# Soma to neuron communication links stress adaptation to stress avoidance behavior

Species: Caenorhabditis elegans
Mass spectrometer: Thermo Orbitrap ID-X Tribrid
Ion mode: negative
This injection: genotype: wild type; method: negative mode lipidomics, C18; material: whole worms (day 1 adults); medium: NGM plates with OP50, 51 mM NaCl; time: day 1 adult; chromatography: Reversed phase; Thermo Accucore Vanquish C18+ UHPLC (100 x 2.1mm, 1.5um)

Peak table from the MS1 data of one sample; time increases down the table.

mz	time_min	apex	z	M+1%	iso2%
301.0926	17.38	5.0e4	-	-	-
826.5932	17.40	3.8e5	1	49	-
655.5626	17.40	2.5e5	-	-	-
407.1918	17.40	1.4e5	-	-	-
1490.1854	17.40	1.2e5	-	-	-
477.2700	17.40	1.2e5	-	-	-
359.2071	17.40	1.2e5	-	-	-
311.1862	17.40	1.1e5	-	-	-
533.2965	17.40	1.0e5	-	-	-
503.2857	17.40	9.1e4	-	-	-
473.2743	17.40	8.6e4	-	-	-
1000.7345	17.40	8.6e4	-	-	-
429.2489	17.40	8.3e4	-	-	-
505.2650	17.40	8.3e4	-	-	-
383.2799	17.40	8.3e4	-	-	-
399.2384	17.40	8.2e4	-	-	-
289.9925	17.40	8.0e4	-	-	-
359.1343	17.40	7.7e4	-	-	-
285.0979	17.40	7.5e4	-	-	-
318.1637	17.40	7.0e4	-	-	-
471.2595	17.40	6.9e4	-	-	-
515.2493	17.40	6.4e4	-	-	-
403.1604	17.40	6.2e4	-	-	-
413.2904	17.40	6.1e4	-	-	-
463.2544	17.40	5.9e4	-	-	-
371.2798	17.40	5.8e4	-	-	-
427.1968	17.40	5.7e4	-	-	-
441.2853	17.40	5.7e4	-	-	-
371.2435	17.40	5.7e4	-	-	-
807.5858	17.40	5.6e4	-	-	-
391.2332	17.40	5.4e4	-	-	-
367.2849	17.40	5.3e4	-	-	-
369.2826	17.40	5.2e4	-	-	-
325.1290	17.40	5.0e4	-	-	-
437.2387	17.40	5.0e4	-	-	-
397.2590	17.40	4.8e4	-	-	-
529.3015	17.40	4.8e4	-	-	-
515.3222	17.40	4.8e4	-	-	-
415.3061	17.40	4.6e4	-	-	-
295.1185	17.40	4.5e4	-	-	-
749.5867	17.43	4.5e5	1	45	-
824.5777	17.43	2.3e5	-	-	-
401.1812	17.43	1.2e5	-	-	-
285.1706	17.43	1.1e5	-	-	-
275.1134	17.43	1.1e5	-	-	-
311.2226	17.43	9.7e4	-	-	-
547.2756	17.43	8.1e4	-	-	-
255.1599	17.43	7.9e4	-	-	-
471.2231	17.43	7.6e4	-	-	-
449.2388	17.43	7.6e4	-	-	-
517.3013	17.43	7.4e4	-	-	-
355.2850	17.43	7.2e4	-	-	-
335.1709	17.43	6.7e4	-	-	-
325.2382	17.43	6.6e4	-	-	-
281.1393	17.43	6.2e4	-	-	-
297.1706	17.43	6.0e4	-	-	-
487.2178	17.43	6.0e4	-	-	-
256.1997	17.43	5.8e4	-	-	-
390.1846	17.43	5.6e4	-	-	-
457.2074	17.43	5.2e4	-	-	-
434.2107	17.43	5.2e4	-	-	-
411.3475	17.43	5.1e4	-	-	-
369.2642	17.43	5.1e4	-	-	-
418.2160	17.43	5.0e4	-	-	-
870.6663	17.43	5.0e4	-	-	-
591.3020	17.43	4.9e4	-	-	-
971.7026	17.46	2.4e5	1	54	-
287.1134	17.46	2.0e5	-	-	-
623.5722	17.46	1.3e5	-	-	-
297.1342	17.46	1.1e5	-	-	-
303.1811	17.46	1.0e5	-	-	-
892.6747	17.46	9.1e4	-	-	-
461.2024	17.46	8.9e4	-	-	-
333.1917	17.46	8.1e4	-	-	-
355.2122	17.46	7.3e4	-	-	-
521.2600	17.46	6.6e4	-	-	-
271.0822	17.46	6.1e4	-	-	-
315.1083	17.46	5.9e4	-	-	-
425.3268	17.46	5.8e4	-	-	-
481.2286	17.46	5.6e4	-	-	-
423.3839	17.46	4.9e4	-	-	-
315.2175	17.46	4.7e4	-	-	-
575.3433	17.46	4.6e4	-	-	-
880.6035	17.48	2.1e5	1	55	-
283.1549	17.48	1.3e5	-	-	-
731.5959	17.48	1.2e5	-	-	-
317.1967	17.48	1.1e5	-	-	-
449.2024	17.48	8.8e4	-	-	-
641.5359	17.48	8.7e4	-	-	-
466.3099	17.48	6.8e4	-	-	-
926.6844	17.48	6.7e4	-	-	-
325.2019	17.48	6.6e4	-	-	-
274.1376	17.48	6.5e4	-	-	-
299.2226	17.48	6.3e4	-	-	-
261.0977	17.48	6.2e4	-	-	-
343.2485	17.48	5.8e4	-	-	-
401.2540	17.48	5.8e4	-	-	-
311.2589	17.48	5.7e4	-	-	-
431.2645	17.48	5.4e4	-	-	-
427.3060	17.48	5.3e4	-	-	-
355.2485	17.48	4.8e4	-	-	-
760.5852	17.51	4.6e5	1	45	-
844.6861	17.51	3.0e5	-	-	-
757.6219	17.51	2.0e5	-	-	-
986.7112	17.51	1.8e5	-	-	-
682.5258	17.51	1.0e5	-	-	-
343.2122	17.51	9.1e4	-	-	-
269.1756	17.51	8.7e4	-	-	-
655.5067	17.51	8.4e4	-	-	-
493.2286	17.51	8.1e4	-	-	-
283.2277	17.51	7.6e4	-	-	-
329.1967	17.51	6.5e4	-	-	-
397.1863	17.51	6.3e4	-	-	-
741.5668	17.51	5.9e4	-	-	-
383.1707	17.51	5.2e4	-	-	-
730.5733	17.53	4.0e5	1	48	-
357.2278	17.53	6.5e4	-	-	-
313.2018	17.53	5.5e4	-	-	-
559.3120	17.53	4.5e4	-	-	-
1003.7292	17.56	1.2e5	1	48	-
796.5752	17.58	3.2e5	-	-	-
267.1237	17.58	8.2e4	-	-	-
852.6087	17.58	6.2e4	-	-	-
787.3759	17.58	6.1e4	-	-	-
826.5932	17.61	4.8e5	1	52	37
705.5668	17.61	3.2e5	1	46	-
927.7128	17.61	1.6e5	-	-	-
908.5961	17.61	8.1e4	-	-	-
888.6686	17.63	4.0e5	1	60	28
754.5648	17.63	2.3e5	-	-	-
594.5813	17.63	1.2e5	-	-	-
669.6226	17.66	4.1e5	-	-	-
704.5956	17.66	2.5e5	-	-	-
848.6162	17.66	1.8e5	-	-	-
782.6087	17.66	1.5e5	1	55	-
334.1586	17.66	5.3e4	-	-	-
347.2071	17.66	5.1e4	-	-	-
432.2316	17.66	4.9e4	-	-	-
873.7054	17.68	4.7e5	1	56	16
687.5564	17.68	4.3e5	-	-	-
868.6032	17.68	3.0e5	1	53	-
856.6872	17.68	2.7e5	1	44	-
722.6298	17.68	1.6e5	-	-	-
660.5698	17.68	1.5e5	-	-	-
784.5751	17.68	1.3e5	-	-	-
692.6193	17.68	1.3e5	-	-	-
309.1704	17.68	6.8e4	-	-	-
624.5927	17.71	4.3e5	1	38	-
687.5880	17.71	4.2e5	-	-	-
838.5932	17.71	3.1e5	1	57	-
301.2018	17.71	8.5e4	-	-	-
732.5899	17.73	1.8e5	-	-	-
764.5705	17.73	1.3e5	-	-	-
728.5594	17.73	6.1e4	-	-	-
485.2751	17.73	5.0e4	-	-	-
861.7050	17.76	4.7e5	1	50	18
752.6403	17.76	3.6e5	1	51	-
649.5889	17.76	3.4e5	-	-	-
904.7194	17.76	3.2e5	-	-	-
890.8531	17.76	2.3e5	1	59	-
724.6091	17.76	1.9e5	1	39	-
690.6140	17.76	1.5e5	-	-	-
695.5951	17.76	1.5e5	-	-	-
781.6375	17.76	1.4e5	-	-	-
863.8253	17.76	1.0e5	-	-	-
794.6510	17.76	1.0e5	-	-	-
896.7175	17.76	8.5e4	-	-	-
507.3538	17.76	8.3e4	-	-	-
369.1551	17.76	6.1e4	-	-	-
559.2755	17.76	5.1e4	-	-	-
786.5526	17.79	3.2e5	-	-	-
756.5431	17.79	3.0e5	1	44	-
712.6085	17.79	2.5e5	1	45	-
920.8635	17.79	2.0e5	-	-	-
892.8332	17.79	1.6e5	-	-	-
860.6195	17.79	1.4e5	-	-	-
740.6404	17.79	1.4e5	-	-	-
720.6247	17.79	1.3e5	-	-	-
852.6917	17.79	9.8e4	-	-	-
770.6504	17.79	9.7e4	-	-	-
764.6395	17.79	8.9e4	-	-	-
766.6175	17.79	8.4e4	-	-	-
469.2287	17.79	5.7e4	-	-	-
353.1601	17.79	5.6e4	-	-	-
509.2601	17.79	5.2e4	-	-	-
726.6246	17.81	9.8e4	-	-	-
696.5412	17.84	1.1e5	-	-	-
655.5519	17.84	7.7e4	-	-	-
427.2332	17.84	7.6e4	-	-	-
393.2125	17.84	6.0e4	-	-	-
270.2518	17.84	5.5e4	-	-	-
755.6393	17.86	3.5e5	1	45	29
818.5783	17.86	3.0e5	-	-	-
714.6247	17.86	2.5e5	-	-	-
842.6710	17.86	2.1e5	-	-	-
744.6354	17.86	2.1e5	-	-	-
271.2277	17.86	7.0e4	-	-	-
501.3065	17.86	6.1e4	-	-	-
387.2384	17.86	6.0e4	-	-	-
257.1756	17.86	5.8e4	-	-	-
